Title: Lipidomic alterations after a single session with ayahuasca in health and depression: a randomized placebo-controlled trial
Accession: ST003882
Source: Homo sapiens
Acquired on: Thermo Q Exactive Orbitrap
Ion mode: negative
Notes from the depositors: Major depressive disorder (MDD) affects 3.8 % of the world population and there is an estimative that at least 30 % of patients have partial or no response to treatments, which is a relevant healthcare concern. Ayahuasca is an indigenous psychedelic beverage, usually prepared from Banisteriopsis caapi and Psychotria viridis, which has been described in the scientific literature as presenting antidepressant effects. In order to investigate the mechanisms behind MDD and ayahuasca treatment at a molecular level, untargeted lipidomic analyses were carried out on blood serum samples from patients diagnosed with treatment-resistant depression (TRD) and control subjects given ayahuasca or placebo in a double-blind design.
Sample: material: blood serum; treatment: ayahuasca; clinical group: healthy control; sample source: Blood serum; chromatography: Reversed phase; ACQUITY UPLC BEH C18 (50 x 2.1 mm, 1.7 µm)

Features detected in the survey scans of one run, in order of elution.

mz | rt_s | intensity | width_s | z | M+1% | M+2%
146.9739 | 272 | 6.6e4 | 10 | - | - | -
146.9708 | 272 | 1.6e5 | 118 | - | - | -
217.0862 | 272 | 1.0e5 | 5 | - | - | -
127.0765 | 272 | 9.3e4 | 16 | - | - | -
470.8851 | 272 | 8.9e4 | 9 | - | - | -
153.0921 | 272 | 7.4e4 | 18 | - | - | -
343.0370 | 272 | 7.1e4 | 7 | - | - | -
212.9284 | 272 | 6.6e4 | 5 | - | - | -
217.0135 | 273 | 2.8e5 | 7 | - | - | -
194.9281 | 273 | 8.4e4 | 10 | - | - | -
331.1763 | 275 | 6.8e4 | 21 | - | - | -
496.3130 | 275 | 6.6e4 | 13 | - | - | -
141.0112 | 275 | 2.4e5 | 16 | - | - | -
146.9601 | 275 | 1.6e5 | 26 | - | - | -
465.2730 | 275 | 7.3e4 | 10 | - | - | -
333.1555 | 275 | 6.7e4 | 4 | - | - | -
512.8386 | 276 | 7.6e4 | 12 | - | - | -
303.1450 | 276 | 7.4e4 | 16 | - | - | -
403.1970 | 276 | 6.6e4 | 8 | - | - | -
396.1463 | 277 | 8.9e4 | 29 | - | - | -
371.1708 | 277 | 6.7e4 | 4 | - | - | -
216.9884 | 277 | 1.1e5 | 4 | - | - | -
274.8798 | 277 | 7.2e4 | 11 | - | - | -
139.0765 | 277 | 6.6e4 | 36 | - | - | -
243.9530 | 278 | 1.1e5 | 57 | - | - | -
378.9850 | 278 | 9.3e4 | 33 | - | - | -
286.9509 | 278 | 9.2e4 | 24 | - | - | -
417.3224 | 278 | 8.3e4 | 7 | - | - | -
217.0138 | 279 | 2.8e5 | 4 | - | - | -
141.0221 | 279 | 2.6e5 | 38 | - | - | -
387.2027 | 279 | 9.7e4 | 8 | - | - | -
149.0607 | 279 | 9.2e4 | 39 | - | - | -
225.1134 | 280 | 7.0e4 | 7 | - | - | -
285.2073 | 280 | 6.9e4 | 9 | - | - | -
161.0454 | 280 | 7.7e4 | 18 | - | - | -
475.2545 | 281 | 6.8e4 | 14 | - | - | -
569.2224 | 282 | 7.7e4 | 7 | - | - | -
375.2752 | 282 | 7.4e4 | 7 | - | - | -
123.0564 | 282 | 7.1e4 | 32 | - | - | -
572.8048 | 283 | 8.4e4 | 20 | - | - | -
547.8624 | 283 | 6.8e4 | 18 | - | - | -
410.1621 | 283 | 8.9e4 | 85 | - | - | -
225.1495 | 284 | 7.8e4 | 29 | - | - | -
274.9621 | 284 | 7.1e4 | 23 | - | - | -
375.1660 | 285 | 7.8e4 | 45 | - | - | -
597.2178 | 285 | 7.7e4 | 12 | - | - | -
259.1552 | 285 | 6.9e4 | 32 | - | - | -
355.0104 | 286 | 9.0e4 | 46 | - | - | -
375.2934 | 286 | 7.3e4 | 3 | - | - | -
289.1293 | 286 | 6.4e4 | 9 | - | - | -
189.0073 | 286 | 8.8e4 | 43 | - | - | -
341.1964 | 286 | 6.4e4 | 9 | - | - | -
125.9000 | 287 | 9.1e4 | 21 | - | - | -
428.9153 | 287 | 7.3e4 | 11 | - | - | -
371.1706 | 287 | 6.6e4 | 22 | - | - | -
217.0142 | 288 | 2.5e5 | 9 | - | - | -
141.0243 | 288 | 1.1e5 | 21 | - | - | -
257.1030 | 288 | 9.2e4 | 86 | - | - | -
336.9519 | 288 | 9.0e4 | 51 | - | - | -
256.9581 | 288 | 7.5e4 | 24 | - | - | -
206.9804 | 288 | 6.9e4 | 16 | - | - | -
418.9674 | 288 | 6.5e4 | 13 | - | - | -
224.0232 | 288 | 1.0e5 | 105 | - | - | -
140.9737 | 288 | 9.4e4 | 10 | - | - | -
407.2651 | 288 | 8.9e4 | 49 | - | - | -
194.9400 | 288 | 8.3e4 | 18 | - | - | -
216.9202 | 288 | 8.0e4 | 5 | - | - | -
147.0143 | 288 | 6.8e4 | 15 | - | - | -
113.0244 | 288 | 6.4e4 | 22 | - | - | -
163.0764 | 289 | 6.5e4 | 5 | - | - | -
136.0165 | 289 | 6.4e4 | 9 | - | - | -
141.0112 | 290 | 2.7e5 | 19 | - | - | -
171.0662 | 290 | 7.3e4 | 14 | - | - | -
318.0367 | 291 | 8.4e4 | 33 | - | - | -
169.9360 | 291 | 7.0e4 | 4 | - | - | -
417.3223 | 291 | 6.9e4 | 7 | - | - | -
155.1077 | 291 | 9.9e4 | 164 | - | - | -
161.0455 | 291 | 8.4e4 | 7 | - | - | -
146.9600 | 292 | 1.8e5 | 13 | - | - | -
216.9884 | 292 | 1.2e5 | 5 | - | - | -
231.9433 | 292 | 9.2e4 | 25 | - | - | -
117.0558 | 292 | 7.6e4 | 19 | - | - | -
140.9863 | 293 | 9.5e4 | 54 | - | - | -
165.0408 | 293 | 9.1e4 | 34 | - | - | -
229.0446 | 293 | 7.9e4 | 35 | - | - | -
147.9701 | 293 | 7.2e4 | 22 | - | - | -
245.1031 | 293 | 6.4e4 | 6 | - | - | -
352.9487 | 294 | 8.2e4 | 21 | - | - | -
221.1820 | 294 | 7.7e4 | 15 | - | - | -
157.0355 | 295 | 7.5e4 | 23 | - | - | -
517.0032 | 295 | 6.7e4 | 6 | - | - | -
345.1553 | 295 | 6.5e4 | 18 | - | - | -
470.2863 | 296 | 2.5e5 | 6 | - | - | -
209.0043 | 296 | 8.4e4 | 59 | - | - | -
415.2337 | 296 | 7.5e4 | 41 | - | - | -
343.1761 | 297 | 7.0e4 | 45 | - | - | -
225.1132 | 297 | 6.7e4 | 10 | - | - | -
217.0117 | 297 | 2.2e5 | 8 | - | - | -
428.9151 | 297 | 7.6e4 | 6 | - | - | -
231.0872 | 297 | 7.4e4 | 14 | - | - | -
490.8726 | 297 | 6.4e4 | 13 | - | - | -
461.2389 | 298 | 7.4e4 | 12 | - | - | -
249.1497 | 299 | 8.2e4 | 38 | - | - | -
194.9280 | 299 | 6.4e4 | 13 | - | - | -
141.0114 | 300 | 2.5e5 | 18 | - | - | -
197.9631 | 300 | 2.3e5 | 62 | - | - | -
146.9599 | 300 | 1.8e5 | 10 | - | - | -
157.9941 | 300 | 7.6e4 | 15 | - | - | -
185.0278 | 300 | 6.6e4 | 21 | - | - | -
156.9810 | 300 | 6.4e4 | 4 | - | - | -
391.3159 | 300 | 9.0e4 | 32 | - | - | -
141.0222 | 301 | 3.1e5 | 65 | - | - | -
217.0140 | 301 | 3.0e5 | 8 | - | - | -
140.9719 | 301 | 1.5e5 | 17 | - | - | -
125.0972 | 301 | 1.3e5 | 27 | - | - | -
297.2800 | 302 | 1.0e5 | 18 | - | - | -
146.9181 | 302 | 8.1e4 | 85 | - | - | -
492.9617 | 302 | 7.4e4 | 16 | - | - | -
313.2387 | 302 | 6.5e4 | 11 | - | - | -
141.0629 | 302 | 1.1e5 | 10 | - | - | -
112.0016 | 302 | 8.5e4 | 25 | - | - | -
227.1291 | 302 | 7.9e4 | 47 | - | - | -
219.9991 | 303 | 8.8e4 | 70 | - | - | -
216.9842 | 303 | 7.7e4 | 5 | - | - | -
465.2795 | 303 | 7.6e4 | 5 | - | - | -
161.0455 | 304 | 9.3e4 | 9 | - | - | -
345.1551 | 304 | 7.9e4 | 9 | - | - | -
255.1238 | 304 | 7.7e4 | 18 | - | - | -
149.0095 | 304 | 6.9e4 | 5 | - | - | -
445.2431 | 305 | 8.1e4 | 38 | - | - | -
215.1652 | 305 | 6.5e4 | 4 | - | - | -
141.0114 | 305 | 2.6e5 | 10 | - | - | -
230.0280 | 305 | 9.4e4 | 46 | - | - | -
343.0369 | 305 | 7.8e4 | 9 | - | - | -
517.0037 | 305 | 6.8e4 | 7 | - | - | -
197.0204 | 306 | 7.1e4 | 6 | - | - | -
389.0764 | 306 | 6.6e4 | 11 | - | - | -
492.2466 | 306 | 6.4e4 | 10 | - | - | -
274.9621 | 307 | 1.0e5 | 21 | - | - | -
145.0869 | 307 | 8.9e4 | 38 | - | - | -
396.1464 | 307 | 7.9e4 | 13 | - | - | -
141.0238 | 308 | 2.6e5 | 5 | - | - | -
127.0765 | 308 | 6.4e4 | 20 | - | - | -
417.3219 | 308 | 6.4e4 | 15 | - | - | -
216.9160 | 308 | 1.1e5 | 7 | - | - | -
123.0564 | 308 | 6.9e4 | 26 | - | - | -
259.1187 | 309 | 8.3e4 | 54 | - | - | -
136.8631 | 309 | 7.1e4 | 9 | - | - | -
171.0200 | 310 | 9.2e4 | 20 | - | - | -
146.9737 | 310 | 7.2e4 | 10 | - | - | -
187.0611 | 310 | 6.4e4 | 10 | - | - | -
146.9602 | 311 | 1.7e5 | 14 | - | - | -
387.2023 | 311 | 6.6e4 | 18 | - | - | -
141.0115 | 311 | 2.8e5 | 15 | - | - | -
125.9000 | 311 | 9.0e4 | 16 | - | - | -
187.1340 | 312 | 9.3e4 | 108 | - | - | -
329.1605 | 312 | 8.6e4 | 43 | - | - | -
239.1288 | 313 | 1.1e5 | 80 | - | - | -
111.0200 | 313 | 7.7e4 | 24 | - | - | -
132.9235 | 313 | 7.6e4 | 30 | - | - | -
356.9769 | 313 | 7.5e4 | 18 | - | - | -
229.1078 | 313 | 6.6e4 | 15 | - | - | -
149.0095 | 313 | 6.5e4 | 9 | - | - | -
550.8393 | 313 | 6.4e4 | 7 | - | - | -
365.2461 | 313 | 2.2e5 | 6 | - | - | -
243.1601 | 313 | 9.2e4 | 109 | - | - | -
375.1661 | 313 | 6.8e4 | 31 | - | - | -
331.1762 | 313 | 6.4e4 | 13 | - | - | -
216.9880 | 314 | 1.3e5 | 4 | - | - | -
217.0901 | 314 | 1.1e5 | 6 | - | - | -
375.2751 | 314 | 9.1e4 | 4 | - | - | -
271.2281 | 314 | 8.7e4 | 66 | - | - | -
225.1132 | 314 | 8.3e4 | 5 | - | - | -
297.2799 | 314 | 7.1e4 | 4 | - | - | -
217.0138 | 315 | 3.1e5 | 22 | - | - | -
141.0226 | 315 | 2.8e5 | 47 | - | - | -
494.3413 | 315 | 7.2e4 | 16 | - | - | -
211.9313 | 315 | 6.7e4 | 15 | - | - | -
697.3177 | 316 | 1.3e5 | 4 | - | - | -
141.0611 | 316 | 1.4e5 | 96 | - | - | -
408.8696 | 316 | 8.9e4 | 10 | - | - | -
428.9148 | 316 | 7.6e4 | 13 | - | - | -
415.2338 | 317 | 8.3e4 | 13 | - | - | -
451.8751 | 317 | 7.7e4 | 14 | - | - | -
122.0328 | 317 | 7.7e4 | 13 | - | - | -
435.8609 | 317 | 6.8e4 | 8 | - | - | -
165.0408 | 317 | 6.7e4 | 8 | - | - | -
492.9621 | 317 | 6.4e4 | 5 | - | - | -
218.9633 | 318 | 8.3e4 | 13 | - | - | -
343.0370 | 318 | 7.6e4 | 16 | - | - | -
146.9739 | 319 | 6.9e4 | 4 | - | - | -
131.0614 | 319 | 6.6e4 | 10 | - | - | -
301.1292 | 319 | 6.6e4 | 3 | - | - | -
301.1653 | 319 | 6.4e4 | 6 | - | - | -
217.0173 | 319 | 1.3e5 | 6 | - | - | -
141.0626 | 319 | 1.3e5 | 22 | - | - | -
219.9991 | 319 | 7.6e4 | 7 | - | - | -
169.0169 | 319 | 7.2e4 | 15 | - | - | -
146.9194 | 319 | 6.4e4 | 6 | - | - | -
141.0124 | 321 | 2.1e5 | 7 | - | - | -
142.9097 | 321 | 9.2e4 | 111 | - | - | -
221.1819 | 321 | 7.6e4 | 10 | - | - | -
286.9508 | 321 | 7.3e4 | 29 | - | - | -
361.1867 | 321 | 6.5e4 | 4 | - | - | -
391.3152 | 322 | 7.8e4 | 7 | - | - | -
300.2626 | 322 | 6.8e4 | 70 | - | - | -
375.2934 | 322 | 1.1e5 | 32 | - | - | -
508.8125 | 322 | 1.0e5 | 6 | - | - | -
356.9770 | 322 | 7.2e4 | 7 | - | - | -
141.0111 | 323 | 2.7e5 | 35 | - | - | -
146.9602 | 323 | 1.6e5 | 21 | - | - | -
140.9128 | 323 | 1.5e5 | 7 | - | - | -
175.0975 | 323 | 9.0e4 | 83 | - | - | -
510.3288 | 324 | 3.5e5 | 9 | - | - | -
775.6128 | 324 | 2.9e5 | 9 | - | - | -
542.3204 | 324 | 1.8e5 | 7 | - | - | -
818.5914 | 324 | 1.6e5 | 7 | - | - | -
134.8652 | 324 | 1.6e5 | 15 | - | - | -
352.9488 | 324 | 9.4e4 | 12 | - | - | -
347.8782 | 324 | 9.4e4 | 42 | - | - | -
405.2663 | 324 | 9.1e4 | 9 | - | - | -
283.1914 | 324 | 8.1e4 | 3 | - | - | -
117.0557 | 324 | 7.2e4 | 27 | - | - | -
267.2330 | 324 | 1.6e5 | 69 | - | - | -
216.9888 | 324 | 1.4e5 | 10 | - | - | -
453.2888 | 324 | 1.2e5 | 21 | - | - | -
597.2174 | 324 | 1.1e5 | 21 | - | - | -
241.1445 | 324 | 9.2e4 | 89 | - | - | -
249.1496 | 324 | 9.1e4 | 6 | - | - | -
156.9809 | 325 | 1.1e5 | 20 | - | - | -
491.2441 | 326 | 3.5e5 | 10 | - | - | -
490.2500 | 326 | 2.7e5 | 8 | - | - | -
159.9755 | 326 | 2.5e5 | 9 | - | - | -
118.9182 | 326 | 2.1e5 | 29 | - | - | -
483.3098 | 326 | 1.9e5 | 7 | - | - | -
282.9712 | 326 | 1.7e5 | 8 | - | - | -
561.2867 | 326 | 1.3e5 | 5 | - | - | -
125.8999 | 326 | 1.0e5 | 13 | - | - | -
173.0454 | 326 | 9.9e4 | 34 | - | - | -
452.0726 | 326 | 9.7e4 | 5 | - | - | -
431.2285 | 326 | 9.6e4 | 19 | - | - | -
471.2622 | 326 | 6.9e4 | 13 | - | - | -
618.2984 | 327 | 3.2e5 | 8 | 1 | 53 | -
389.4985 | 327 | 1.7e5 | 5 | - | - | -
392.2655 | 327 | 1.6e5 | 7 | - | - | -
265.1479 | 327 | 1.6e5 | 19 | - | - | -
389.0891 | 327 | 1.4e5 | 5 | - | - | -
381.3374 | 327 | 1.4e5 | 18 | - | - | -
280.2364 | 327 | 1.3e5 | 18 | - | - | -
183.0047 | 327 | 1.2e5 | 29 | - | - | -
157.0505 | 327 | 1.1e5 | 16 | - | - | -
345.1554 | 327 | 1.0e5 | 16 | - | - | -
159.9787 | 327 | 9.5e4 | 7 | - | - | -
298.1566 | 327 | 8.7e4 | 7 | - | - | -
445.2425 | 327 | 8.2e4 | 19 | - | - | -
387.2026 | 327 | 8.2e4 | 12 | - | - | -
112.0016 | 327 | 6.9e4 | 11 | - | - | -
435.8615 | 327 | 6.8e4 | 7 | - | - | -
245.1031 | 327 | 6.6e4 | 20 | - | - | -
689.5578 | 327 | 3.1e5 | 4 | - | - | -
591.2799 | 327 | 3.1e5 | 5 | 1 | 33 | 33
776.6153 | 327 | 2.5e5 | 4 | - | - | -
661.5265 | 327 | 2.4e5 | 4 | - | - | -
471.2815 | 327 | 2.3e5 | 10 | - | - | -
221.0665 | 327 | 2.3e5 | 7 | - | - | -
467.2861 | 327 | 2.1e5 | 89 | - | - | -
492.2467 | 327 | 2.0e5 | 6 | - | - | -
523.3310 | 327 | 2.0e5 | 5 | - | - | -
585.5095 | 327 | 1.7e5 | 4 | - | - | -
351.2207 | 327 | 1.6e5 | 91 | - | - | -
751.5679 | 327 | 1.6e5 | 7 | - | - | -
616.3256 | 327 | 1.4e5 | 18 | - | - | -
129.0194 | 327 | 1.4e5 | 9 | - | - | -
511.3308 | 327 | 1.3e5 | 5 | - | - | -
357.1919 | 327 | 1.1e5 | 61 | - | - | -
403.1970 | 327 | 1.1e5 | 5 | - | - | -
591.3185 | 327 | 1.1e5 | 6 | - | - | -
217.1081 | 327 | 1.1e5 | 62 | - | - | -
178.0954 | 327 | 9.6e4 | 23 | - | - | -
259.1188 | 327 | 9.5e4 | 14 | - | - | -
845.6102 | 327 | 9.4e4 | 10 | - | - | -
271.1189 | 327 | 9.2e4 | 134 | - | - | -
257.1030 | 327 | 9.2e4 | 93 | - | - | -
479.3228 | 327 | 8.7e4 | 6 | - | - | -
188.9718 | 327 | 8.2e4 | 54 | - | - | -
371.1707 | 327 | 8.0e4 | 13 | - | - | -
425.0534 | 327 | 7.8e4 | 4 | - | - | -
298.2468 | 327 | 6.8e4 | 19 | - | - | -
437.0253 | 327 | 6.4e4 | 7 | - | - | -
100.9337 | 328 | 3.2e5 | 8 | - | - | -
132.8678 | 328 | 2.7e5 | 67 | - | - | -
538.9983 | 328 | 2.4e5 | 18 | - | - | -
116.9286 | 328 | 2.2e5 | 20 | - | - | -
116.9209 | 328 | 2.1e5 | 7 | - | - | -
496.3131 | 328 | 1.9e5 | 7 | - | - | -
445.2575 | 328 | 1.7e5 | 5 | - | - | -
382.0128 | 328 | 1.6e5 | 10 | - | - | -
282.2521 | 328 | 1.2e5 | 17 | - | - | -
271.2281 | 328 | 9.5e4 | 17 | - | - | -
639.2642 | 328 | 8.8e4 | 4 | - | - | -
126.9871 | 328 | 8.8e4 | 8 | - | - | -
157.9941 | 328 | 8.6e4 | 10 | - | - | -
163.0401 | 328 | 8.2e4 | 88 | - | - | -
188.0110 | 328 | 7.9e4 | 6 | - | - | -
253.1442 | 328 | 7.2e4 | 17 | - | - | -
279.0391 | 328 | 7.1e4 | 4 | - | - | -
316.9247 | 328 | 7.1e4 | 10 | - | - | -
280.9740 | 329 | 3.1e5 | 15 | - | - | -
252.9788 | 329 | 2.3e5 | 14 | - | - | -
215.0926 | 329 | 2.2e5 | 25 | - | - | -
219.9991 | 329 | 1.3e5 | 5 | - | - | -
213.0155 | 329 | 1.0e5 | 14 | - | - | -
161.0455 | 329 | 9.5e4 | 26 | - | - | -
333.1556 | 329 | 8.7e4 | 7 | - | - | -
285.2073 | 329 | 8.2e4 | 50 | - | - | -
517.0036 | 330 | 7.4e4 | 11 | - | - | -
337.2360 | 330 | 1.8e5 | 92 | - | - | -
301.1656 | 330 | 1.3e5 | 15 | - | - | -
318.0367 | 330 | 1.2e5 | 13 | - | - | -
225.1131 | 330 | 1.1e5 | 4 | - | - | -
136.8630 | 330 | 1.0e5 | 16 | - | - | -
197.1183 | 330 | 8.6e4 | 6 | - | - | -
522.2390 | 331 | 9.8e4 | 22 | - | - | -
408.8695 | 331 | 9.8e4 | 36 | - | - | -
189.9796 | 331 | 9.8e4 | 16 | - | - | -
257.1762 | 331 | 8.1e4 | 8 | - | - | -
169.0170 | 331 | 6.8e4 | 4 | - | - | -
410.1616 | 331 | 6.4e4 | 4 | - | - | -
167.0712 | 332 | 7.7e4 | 12 | - | - | -
285.1346 | 332 | 7.0e4 | 11 | - | - | -
396.1464 | 333 | 7.7e4 | 9 | - | - | -
141.0124 | 333 | 1.8e5 | 12 | - | - | -
255.1238 | 333 | 8.4e4 | 13 | - | - | -
243.1964 | 333 | 6.5e4 | 8 | - | - | -
406.9363 | 334 | 7.2e4 | 6 | - | - | -
171.0664 | 334 | 7.1e4 | 9 | - | - | -
117.0558 | 334 | 6.9e4 | 4 | - | - | -
424.8564 | 334 | 6.7e4 | 4 | - | - | -
141.0245 | 335 | 1.1e5 | 19 | - | - | -
230.9345 | 335 | 9.2e4 | 18 | - | - | -
274.9619 | 335 | 7.3e4 | 6 | - | - | -
257.1396 | 335 | 1.1e5 | 26 | - | - | -
327.1806 | 335 | 9.9e4 | 28 | - | - | -
457.9984 | 335 | 9.8e4 | 25 | - | - | -
189.0073 | 335 | 7.1e4 | 14 | - | - | -
140.9734 | 336 | 1.2e5 | 7 | - | - | -
465.2796 | 336 | 9.5e4 | 7 | - | - | -
255.9605 | 336 | 7.0e4 | 23 | - | - | -
179.0714 | 336 | 6.9e4 | 11 | - | - | -
298.1563 | 336 | 6.8e4 | 9 | - | - | -
146.9598 | 337 | 1.6e5 | 15 | - | - | -
216.9875 | 337 | 1.4e5 | 7 | - | - | -
111.0200 | 337 | 7.8e4 | 21 | - | - | -
332.8835 | 337 | 7.2e4 | 6 | - | - | -
343.1760 | 337 | 6.4e4 | 5 | - | - | -
614.9840 | 338 | 1.3e5 | 12 | - | - | -
246.9943 | 338 | 8.5e4 | 41 | - | - | -
225.1134 | 338 | 7.2e4 | 14 | - | - | -
331.1398 | 339 | 1.3e5 | 35 | - | - | -
412.9505 | 339 | 7.0e4 | 23 | - | - | -
361.1870 | 339 | 6.9e4 | 7 | - | - | -
217.0140 | 340 | 3.1e5 | 7 | - | - | -
217.0172 | 340 | 1.3e5 | 11 | - | - | -
153.0920 | 340 | 7.0e4 | 6 | - | - | -
415.2334 | 341 | 7.9e4 | 15 | - | - | -
229.1079 | 341 | 9.2e4 | 26 | - | - | -
286.9509 | 341 | 9.1e4 | 39 | - | - | -
215.1652 | 341 | 8.5e4 | 19 | - | - | -
123.0564 | 341 | 7.6e4 | 12 | - | - | -
117.0558 | 341 | 6.9e4 | 16 | - | - | -
171.0201 | 342 | 9.1e4 | 19 | - | - | -
413.2209 | 342 | 8.5e4 | 25 | - | - | -
169.0169 | 342 | 8.5e4 | 5 | - | - | -
389.1822 | 342 | 8.3e4 | 13 | - | - | -
303.1449 | 342 | 8.2e4 | 9 | - | - | -
218.9632 | 342 | 7.5e4 | 7 | - | - | -
183.0047 | 342 | 7.2e4 | 33 | - | - | -
171.0663 | 342 | 6.8e4 | 23 | - | - | -
257.2395 | 343 | 1.0e5 | 81 | - | - | -
391.3061 | 343 | 9.4e4 | 7 | - | - | -
112.0016 | 343 | 8.0e4 | 18 | - | - | -
172.1060 | 343 | 6.9e4 | 4 | - | - | -
213.1135 | 343 | 6.7e4 | 16 | - | - | -
141.0625 | 344 | 1.2e5 | 7 | - | - | -
217.0905 | 344 | 1.2e5 | 9 | - | - | -
211.9312 | 344 | 9.1e4 | 10 | - | - | -
406.9362 | 344 | 8.5e4 | 18 | - | - | -
188.9719 | 344 | 7.7e4 | 8 | - | - | -
131.0614 | 344 | 7.1e4 | 21 | - | - | -
230.0280 | 344 | 1.1e5 | 45 | - | - | -
225.1496 | 344 | 7.8e4 | 14 | - | - | -
139.0230 | 344 | 7.3e4 | 15 | - | - | -
216.9844 | 344 | 7.2e4 | 5 | - | - | -
233.9785 | 345 | 1.1e5 | 74 | - | - | -
430.8353 | 345 | 1.0e5 | 154 | - | - | -
156.9810 | 345 | 8.0e4 | 16 | - | - | -
418.9129 | 345 | 7.0e4 | 14 | - | - | -
365.2670 | 346 | 3.4e5 | 9 | - | - | -
689.5570 | 346 | 1.3e5 | 7 | - | - | -
209.0043 | 346 | 8.6e4 | 15 | - | - | -
